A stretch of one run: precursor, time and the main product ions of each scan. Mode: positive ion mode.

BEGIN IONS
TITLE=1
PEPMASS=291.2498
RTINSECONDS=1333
91.048 44
105.079 100
111.058 36
117.066 26
130.069 75
131.086 39
142.075 8
266.146 33
271.205 37
273.234 40
274.173 31
275.082 26
275.217 19
276.098 19
285.754 9
289.027 24
289.158 16
289.251 39
END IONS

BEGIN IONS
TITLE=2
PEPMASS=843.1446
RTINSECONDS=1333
262.013 24
270.064 20
276.994 57
306.002 21
313.281 21
321.122 22
344.054 32
392.038 100
393.049 85
410.098 23
420.080 42
421.087 61
484.986 23
492.190 20
497.122 24
668.385 20
791.569 23
828.583 20
END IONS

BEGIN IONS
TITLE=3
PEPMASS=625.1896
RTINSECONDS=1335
259.086 9
261.006 86
262.005 9
262.999 12
310.057 10
373.079 17
411.319 66
420.073 100
421.071 23
421.182 8
422.072 27
434.082 8
466.105 9
609.318 10
610.187 9
622.199 8
623.364 16
625.195 12
END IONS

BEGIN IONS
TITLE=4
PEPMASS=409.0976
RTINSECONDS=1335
268.041 8
269.056 10
296.041 8
309.106 11
318.110 11
319.115 12
333.107 8
358.115 12
361.084 8
362.113 16
363.117 10
375.108 35
376.122 25
391.087 8
391.208 9
393.084 12
407.157 7
409.098 100
END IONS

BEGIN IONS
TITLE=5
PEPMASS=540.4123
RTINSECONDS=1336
117.095 66
257.091 49
283.000 43
291.112 47
298.132 43
309.227 37
329.167 44
339.265 42
353.147 100
357.283 62
385.187 42
476.048 64
500.906 39
507.287 64
508.310 38
511.164 41
538.195 80
538.342 77
END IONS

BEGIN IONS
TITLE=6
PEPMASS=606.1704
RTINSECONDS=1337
107.044 4
138.050 3
245.986 3
261.007 100
262.006 14
263.004 18
291.112 3
346.172 7
358.150 5
418.050 5
433.181 3
485.198 3
573.286 3
574.283 3
575.144 5
576.206 4
604.306 4
604.408 3
END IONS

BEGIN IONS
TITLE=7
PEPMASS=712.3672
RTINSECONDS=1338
286.169 5
303.114 7
304.115 4
335.144 6
346.209 6
350.166 4
396.328 7
489.235 5
516.271 4
575.502 100
576.493 6
592.307 5
611.432 4
652.333 5
680.328 36
681.336 10
710.507 5
712.357 69
END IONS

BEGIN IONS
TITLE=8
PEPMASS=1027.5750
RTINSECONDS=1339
120.076 14
280.226 8
318.138 15
336.153 11
337.180 8
371.192 12
389.214 11
417.218 16
418.220 8
483.229 12
536.278 14
564.294 9
565.288 10
582.293 100
583.296 41
584.303 9
585.321 11
1027.571 67
END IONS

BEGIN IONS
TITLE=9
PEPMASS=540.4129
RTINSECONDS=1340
99.075 29
115.072 32
117.078 27
130.064 32
157.124 72
273.207 32
309.213 32
310.167 22
327.180 22
346.098 28
384.146 34
441.339 22
449.122 22
488.245 34
506.294 27
523.382 100
524.372 38
538.324 72
END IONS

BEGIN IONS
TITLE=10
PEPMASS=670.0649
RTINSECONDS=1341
111.077 21
130.066 22
272.003 22
276.997 67
346.059 46
373.073 35
373.189 25
378.093 27
391.104 25
436.071 100
437.055 30
528.030 22
641.017 24
654.471 25
655.325 25
667.483 38
668.242 21
668.469 30
END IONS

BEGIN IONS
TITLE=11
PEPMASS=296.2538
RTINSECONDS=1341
95.039 11
95.089 27
97.066 13
101.056 14
105.066 25
109.085 11
110.055 11
115.958 9
131.088 12
133.098 12
149.156 13
259.197 24
260.216 9
265.116 24
276.196 11
277.214 100
278.221 38
281.163 9
END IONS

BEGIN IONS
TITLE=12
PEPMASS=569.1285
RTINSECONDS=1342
130.061 57
263.001 50
270.101 37
281.108 41
283.177 44
285.182 32
287.176 34
289.093 38
290.980 56
292.943 33
303.118 34
369.008 35
423.066 37
509.267 37
519.997 39
535.059 42
567.109 100
567.336 60
END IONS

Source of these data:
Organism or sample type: Paracoccus homiensis
MS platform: micrOTOF-Q II
Medium: A1 liquid medium
Material: bacterial culture extract
Insecticidal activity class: C
Method: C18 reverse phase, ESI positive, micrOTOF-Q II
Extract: ethyl acetate
Study: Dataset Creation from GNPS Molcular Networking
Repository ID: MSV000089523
